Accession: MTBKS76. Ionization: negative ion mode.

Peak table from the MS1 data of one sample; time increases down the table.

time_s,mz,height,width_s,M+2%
3021,561.015,1.4e4,28,-
3021,181.379,1.3e4,6,-
3021,355.023,4.3e3,15,-
3024,151.004,1.1e4,21,-
3024,350.987,1.1e4,21,-
3024,271.053,7.5e3,18,-
3025,407.036,1.5e4,23,-
3025,826.189,1.5e4,13,-
3025,352.985,1.1e4,18,-
3025,453.042,8.7e3,32,-
3025,652.197,7.9e3,25,-
3025,271.054,7.4e3,16,-
3025,1157.530,7.3e3,23,-
3025,914.116,7.2e3,15,-
3025,626.057,5.3e3,18,-
3025,271.043,4.4e3,21,-
3025,642.152,4.0e3,30,-
3025,271.075,3.6e3,20,-
3027,851.176,2.0e4,15,-
3027,559.018,2.0e4,28,-
3027,815.700,1.8e4,13,-
3027,513.013,1.4e4,30,-
3027,627.082,1.2e4,13,-
3027,962.227,1.0e4,9,-
3027,690.155,1.0e4,9,-
3027,381.551,9.5e3,15,-
3027,569.586,9.1e3,15,-
3027,1035.170,8.6e3,17,-
3027,135.783,7.9e3,9,-
3027,1140.181,6.6e3,16,-
3027,688.052,6.0e3,13,-
3027,1102.393,5.9e3,21,-
3027,169.525,5.3e3,21,-
3027,310.086,3.2e3,30,-
3028,136.032,2.3e4,18,-
3028,623.056,1.5e4,20,102
3028,767.093,1.5e4,20,-
3028,495.025,1.2e4,24,-
3028,1087.269,1.1e4,15,-
3028,951.235,9.8e3,12,-
